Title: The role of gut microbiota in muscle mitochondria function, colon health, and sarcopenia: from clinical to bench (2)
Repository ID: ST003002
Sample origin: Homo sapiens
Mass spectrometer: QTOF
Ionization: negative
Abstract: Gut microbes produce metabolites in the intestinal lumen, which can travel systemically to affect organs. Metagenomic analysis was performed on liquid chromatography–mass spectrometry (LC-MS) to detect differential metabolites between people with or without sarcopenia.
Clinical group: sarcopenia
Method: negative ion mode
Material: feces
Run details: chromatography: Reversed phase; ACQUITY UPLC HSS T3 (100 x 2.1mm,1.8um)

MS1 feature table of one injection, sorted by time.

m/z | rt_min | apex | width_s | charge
367.988 | 3.53 | 5.3e2 | 3 | -
116.050 | 3.53 | 5.2e2 | 2 | -
403.964 | 3.53 | 4.6e2 | 2 | -
225.112 | 3.53 | 4.2e2 | 2 | -
201.113 | 3.54 | 6.6e2 | 27 | -
165.056 | 3.54 | 6.1e2 | 11 | -
310.000 | 3.54 | 4.2e2 | 2 | -
127.077 | 3.54 | 4.1e2 | 3 | -
983.990 | 3.54 | 2.5e2 | 7 | -
119.037 | 3.54 | 3.3e2 | 15 | -
171.066 | 3.55 | 3.8e2 | 4 | -
229.107 | 3.56 | 4.0e2 | 3 | -
369.165 | 3.56 | 3.7e2 | 6 | -
89.007 | 3.56 | 3.1e2 | 15 | -
287.925 | 3.57 | 6.1e2 | 16 | -
309.100 | 3.57 | 4.3e2 | 33 | -
244.043 | 3.58 | 1.3e3 | 3 | -
323.901 | 3.58 | 1.2e3 | 3 | -
279.015 | 3.58 | 1.0e3 | 3 | -
260.008 | 3.58 | 7.5e2 | 3 | -
341.122 | 3.58 | 7.4e2 | 2 | -
257.034 | 3.58 | 5.2e2 | 2 | -
217.023 | 3.59 | 5.9e2 | 3 | -
247.155 | 3.59 | 4.7e2 | 4 | -
321.146 | 3.59 | 4.4e2 | 3 | -
135.046 | 3.59 | 4.4e2 | 4 | -
241.069 | 3.59 | 4.3e2 | 2 | -
981.016 | 3.59 | 3.3e2 | 11 | -
224.092 | 3.61 | 1.2e3 | 3 | -
220.846 | 3.62 | 5.2e2 | 65 | -
389.124 | 3.62 | 3.5e2 | 3 | -
361.139 | 3.63 | 1.2e3 | 3 | -
844.385 | 3.63 | 6.0e2 | 3 | -
329.103 | 3.63 | 3.9e2 | 2 | -
392.099 | 3.63 | 3.2e2 | 2 | -
121.029 | 3.64 | 6.3e2 | 4 | -
269.951 | 3.64 | 6.1e2 | 14 | -
283.028 | 3.64 | 5.6e2 | 2 | -
271.948 | 3.64 | 3.9e2 | 13 | -
166.866 | 3.64 | 3.4e2 | 21 | -
598.355 | 3.65 | 1.1e3 | 3 | -
333.098 | 3.65 | 7.5e2 | 3 | -
261.161 | 3.65 | 7.4e2 | 5 | -
343.082 | 3.65 | 6.9e2 | 3 | -
297.077 | 3.65 | 6.3e2 | 3 | -
359.136 | 3.65 | 5.7e2 | 6 | -
386.155 | 3.65 | 5.0e2 | 6 | -
321.146 | 3.66 | 9.8e2 | 2 | -
136.077 | 3.66 | 4.3e2 | 5 | -
214.880 | 3.66 | 2.8e2 | 4 | -
145.862 | 3.68 | 3.5e2 | 7 | -
158.847 | 3.69 | 4.0e2 | 39 | -
165.913 | 3.69 | 3.3e2 | 10 | -
227.129 | 3.70 | 1.2e3 | 4 | -
181.087 | 3.70 | 8.4e2 | 3 | -
365.973 | 3.70 | 4.9e2 | 2 | -
201.802 | 3.71 | 8.0e2 | 120 | -
160.810 | 3.71 | 3.5e2 | 6 | -
129.092 | 3.72 | 5.6e2 | 4 | -
509.201 | 3.72 | 4.3e2 | 2 | -
983.991 | 3.72 | 2.9e2 | 2 | -
361.132 | 3.72 | 2.8e2 | 3 | -
115.077 | 3.73 | 1.2e3 | 3 | -
501.269 | 3.73 | 8.0e2 | 3 | -
99.082 | 3.73 | 5.5e2 | 35 | -
287.186 | 3.73 | 5.1e2 | 3 | -
1036.991 | 3.73 | 3.0e2 | 3 | -
311.114 | 3.74 | 4.9e2 | 2 | -
189.858 | 3.74 | 3.5e2 | 13 | -
581.127 | 3.74 | 2.8e2 | 3 | -
97.961 | 3.74 | 2.5e2 | 5 | -
349.165 | 3.75 | 3.6e2 | 2 | -
293.105 | 3.75 | 3.5e2 | 3 | -
514.892 | 3.76 | 2.9e2 | 10 | -
297.946 | 3.77 | 1.0e3 | 3 | -
335.920 | 3.77 | 9.4e2 | 3 | -
333.923 | 3.77 | 8.4e2 | 3 | -
299.943 | 3.77 | 7.1e2 | 3 | -
195.064 | 3.77 | 6.3e2 | 3 | -
183.103 | 3.77 | 4.1e2 | 3 | -
311.149 | 3.77 | 3.2e2 | 2 | -
274.024 | 3.77 | 3.1e2 | 2 | -
247.156 | 3.78 | 5.2e2 | 3 | -
229.108 | 3.78 | 4.2e2 | 4 | -
258.818 | 3.78 | 2.9e2 | 4 | -
146.966 | 3.79 | 1.2e3 | 206 | -
295.122 | 3.79 | 6.2e2 | 2 | -
313.071 | 3.79 | 4.8e2 | 5 | -
377.171 | 3.79 | 5.0e2 | 3 | -
243.124 | 3.79 | 4.8e2 | 24 | -
193.816 | 3.79 | 3.6e2 | 29 | -
981.014 | 3.79 | 2.7e2 | 5 | -
315.087 | 3.80 | 4.3e2 | 3 | -
119.947 | 3.81 | 3.0e2 | 4 | -
505.210 | 3.82 | 5.1e2 | 4 | -
393.156 | 3.82 | 4.4e2 | 2 | -
206.082 | 3.83 | 1.0e3 | 3 | -
170.885 | 3.83 | 4.3e2 | 26 | -
179.118 | 3.83 | 3.9e2 | 2 | -
395.170 | 3.84 | 1.1e3 | 3 | -
